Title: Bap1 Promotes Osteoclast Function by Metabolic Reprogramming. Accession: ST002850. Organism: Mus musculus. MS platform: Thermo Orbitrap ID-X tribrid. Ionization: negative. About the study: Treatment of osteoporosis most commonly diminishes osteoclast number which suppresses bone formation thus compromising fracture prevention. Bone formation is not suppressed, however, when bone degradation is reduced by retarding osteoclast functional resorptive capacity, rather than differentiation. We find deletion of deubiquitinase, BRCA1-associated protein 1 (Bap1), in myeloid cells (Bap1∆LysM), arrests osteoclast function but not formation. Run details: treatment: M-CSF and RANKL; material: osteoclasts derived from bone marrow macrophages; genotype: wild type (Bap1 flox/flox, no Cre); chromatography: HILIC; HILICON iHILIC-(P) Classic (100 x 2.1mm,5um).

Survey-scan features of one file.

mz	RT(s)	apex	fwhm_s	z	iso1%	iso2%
93.009	188	3.4e4	20	-	-	-
130.957	188	3.4e4	14	-	-	-
74.025	188	1.9e4	12	-	-	-
126.905	188	1.7e4	44	-	-	-
258.921	188	1.3e4	44	-	-	-
221.155	188	6.8e3	51	-	-	-
148.007	188	3.9e3	43	-	-	-
138.056	188	3.4e3	42	-	-	-
185.057	188	3.2e3	46	-	-	-
317.125	188	2.7e3	30	-	-	-
233.103	188	2.5e3	39	-	-	-
440.872	188	2.4e3	23	-	-	-
133.052	188	2.4e3	37	-	-	-
440.215	188	2.3e3	53	-	-	-
125.024	188	2.3e3	46	-	-	-
247.119	188	2.1e3	27	-	-	-
304.115	188	1.9e3	30	-	-	-
123.020	188	1.5e3	14	-	-	-
92.928	189	2.5e4	7	-	-	-
130.931	189	2.4e4	37	-	-	-
162.042	189	2.2e4	14	-	-	-
196.065	189	1.8e4	30	-	-	-
94.925	189	1.6e4	25	-	-	-
308.125	189	1.0e4	56	-	-	-
119.036	189	3.8e3	19	-	-	-
131.957	189	2.8e3	49	-	-	-
257.140	189	2.7e3	51	-	-	-
112.004	189	2.6e3	69	-	-	-
199.098	189	2.6e3	44	-	-	-
313.152	189	2.4e3	37	-	-	-
134.898	189	2.3e3	16	-	-	-
289.129	189	2.2e3	34	-	-	-
605.257	189	2.2e3	18	-	-	-
74.962	189	2.1e3	35	-	-	-
178.062	189	2.0e3	16	-	-	-
169.062	189	2.0e3	27	-	-	-
380.906	189	1.5e3	9	-	-	-
95.980	191	2.1e4	9	-	-	-
129.067	191	2.7e3	41	-	-	-
166.009	191	2.3e3	30	-	-	-
118.900	191	1.9e3	25	-	-	-
156.057	191	1.7e3	19	-	-	-
200.048	193	3.0e4	7	-	-	-
141.021	193	5.7e3	19	-	-	-
164.068	193	5.7e3	14	-	-	-
325.184	193	4.7e3	27	-	-	-
259.921	193	3.0e3	44	-	-	-
231.088	193	2.7e3	58	-	-	-
84.028	193	2.1e3	14	-	-	-
227.092	193	1.9e3	30	-	-	-
235.954	193	1.9e3	11	-	-	-
312.823	193	1.6e3	19	-	-	-
147.045	195	3.0e4	9	-	-	-
111.020	195	1.7e4	11	-	-	-
164.076	195	6.6e3	14	-	-	-
239.140	195	3.6e3	21	-	-	-
141.067	195	2.5e3	25	-	-	-
239.060	195	1.6e3	12	-	-	-
92.034	195	1.6e3	21	-	-	-
201.054	196	1.5e4	11	-	-	-
170.997	196	7.2e3	65	-	-	-
199.038	196	6.1e3	25	-	-	-
269.051	196	4.3e3	11	-	-	-
203.051	196	4.3e3	14	-	-	-
277.129	196	2.9e3	62	-	-	-
146.926	196	2.6e3	55	-	-	-
144.057	196	2.4e3	51	-	-	-
201.035	196	2.4e3	18	-	-	-
133.051	196	2.1e3	39	-	-	-
205.072	196	2.1e3	16	-	-	-
189.077	196	2.0e3	35	-	-	-
164.076	198	5.6e3	21	-	-	-
117.030	198	3.9e3	56	-	-	-
485.236	198	2.5e3	48	-	-	-
163.025	198	2.2e3	9	-	-	-
151.026	200	2.8e4	9	1	8	-
164.077	200	2.7e3	11	-	-	-
186.113	200	2.3e3	50	-	-	-
220.147	200	2.0e3	21	-	-	-
228.205	200	1.8e3	27	-	-	-
135.895	202	2.5e4	25	-	-	-
164.068	202	5.0e3	14	-	-	-
153.007	202	3.5e3	11	-	-	-
154.051	202	2.4e3	30	-	-	-
203.067	204	2.5e4	53	-	-	-
236.106	204	8.5e3	73	-	-	-
435.249	204	4.5e3	30	-	-	-
110.036	204	4.0e3	12	-	-	-
215.093	204	3.3e3	58	-	-	-
215.056	204	3.1e3	25	-	-	-
437.247	204	2.8e3	9	-	-	-
148.052	204	2.5e3	48	-	-	-
88.988	204	2.0e3	18	-	-	-
210.055	204	2.0e3	19	-	-	-
93.046	204	1.9e3	12	-	-	-
87.056	204	1.8e3	18	-	-	-
89.024	205	3.8e4	20	-	-	-
93.009	205	3.3e4	45	-	-	-
187.019	205	1.3e4	25	-	-	-
399.273	205	1.0e4	21	1	26	-
226.083	205	1.0e4	12	-	-	-
226.013	205	6.9e3	12	-	-	-
241.041	205	5.1e3	49	-	-	-
246.110	205	4.7e3	43	-	-	-
259.119	205	4.6e3	37	-	-	-
311.912	205	4.4e3	46	-	-	-
202.028	205	3.8e3	11	-	-	-
153.007	205	3.1e3	16	-	-	-
108.020	205	2.7e3	30	-	-	-
473.222	205	2.4e3	9	-	-	-
132.020	205	2.4e3	55	-	-	-
212.929	205	2.1e3	16	-	-	-
174.056	205	2.1e3	14	-	-	-
203.093	205	1.9e3	34	-	-	-
124.052	205	1.9e3	23	-	-	-
125.097	205	1.5e3	12	-	-	-
262.060	207	3.4e4	14	1	10	30
105.019	207	3.0e4	14	-	-	-
312.908	207	2.3e4	20	1	21	-
430.194	207	1.8e4	34	1	22	-
132.954	207	1.8e4	68	-	-	-
237.125	207	1.6e4	75	-	-	-
239.044	207	1.4e4	51	-	-	-
185.093	207	1.1e4	72	-	-	-
329.922	207	1.0e4	21	-	-	-
714.326	207	8.9e3	23	1	33	-
137.036	207	8.1e3	79	-	-	-
356.662	207	7.6e3	16	2	36	-
275.935	207	5.4e3	43	-	-	-
138.031	207	5.4e3	51	-	-	-
277.931	207	4.5e3	18	-	-	-
311.169	207	4.4e3	70	-	-	-
211.931	207	3.5e3	28	-	-	-
235.072	207	3.1e3	21	-	-	-
471.226	207	3.1e3	16	-	-	-
388.183	207	2.9e3	21	-	-	-
201.077	207	2.8e3	46	-	-	-
519.222	207	2.7e3	18	-	-	-
288.909	207	2.5e3	41	-	-	-
334.913	207	1.8e3	16	-	-	-
307.167	207	1.5e3	23	-	-	-
247.119	207	1.5e3	9	-	-	-
210.932	209	3.7e4	48	-	-	-
132.868	209	2.9e4	35	-	-	-
202.045	209	2.9e4	27	-	-	-
173.057	209	2.1e4	47	-	-	-
276.932	209	2.0e4	43	-	-	-
329.152	209	1.2e4	49	-	-	-
216.099	209	1.1e4	28	-	-	-
209.934	209	9.4e3	46	-	-	-
714.335	209	8.4e3	25	1	35	-
486.256	209	8.4e3	16	1	27	-
232.925	209	7.6e3	50	-	-	-
242.176	209	5.6e3	100	-	-	-
286.912	209	5.1e3	21	-	-	-
141.021	209	4.8e3	14	-	-	-
134.897	209	4.2e3	31	-	-	-
141.030	209	2.8e3	65	-	-	-
187.003	209	2.8e3	11	-	-	-
728.156	209	2.8e3	30	-	-	-
616.802	209	2.7e3	9	-	-	-
715.330	209	2.7e3	16	-	-	-
348.204	209	2.7e3	9	-	-	-
328.168	209	2.4e3	30	-	-	-
223.029	209	2.0e3	12	-	-	-
150.890	209	1.9e3	14	-	-	-
163.007	211	2.3e4	11	-	-	-
339.167	211	1.2e4	53	1	23	-
253.019	211	6.7e3	18	-	-	-
375.144	211	6.7e3	30	-	-	-
242.625	211	3.9e3	23	-	-	-
257.925	211	3.9e3	18	-	-	-
358.173	211	3.4e3	34	-	-	-
226.024	211	3.4e3	14	-	-	-
205.074	211	3.2e3	21	-	-	-
252.076	211	3.0e3	23	-	-	-
247.061	211	2.8e3	32	-	-	-
434.893	211	2.7e3	41	-	-	-
278.929	211	2.3e3	37	-	-	-
260.005	211	2.1e3	7	-	-	-
121.051	212	3.3e4	12	-	-	-
207.014	212	3.1e4	12	-	-	-
224.028	212	1.8e4	11	-	-	-
198.017	212	1.6e4	16	-	-	-
152.048	212	1.4e4	7	-	-	-
303.002	212	1.2e4	11	-	-	-
261.001	212	7.2e3	12	-	-	-
181.072	212	7.2e3	14	-	-	-
206.017	212	6.5e3	11	-	-	-
200.015	212	5.4e3	18	-	-	-
355.068	212	3.7e3	9	-	-	-
175.061	212	3.1e3	48	-	-	-
178.054	212	2.9e3	51	-	-	-
199.954	212	2.8e3	19	-	-	-
186.026	212	2.7e3	25	-	-	-
302.005	212	2.4e3	14	-	-	-
356.915	212	2.4e3	27	-	-	-
377.141	212	2.3e3	20	-	-	-
105.046	212	2.1e3	9	-	-	-
238.128	212	2.0e3	25	-	-	-
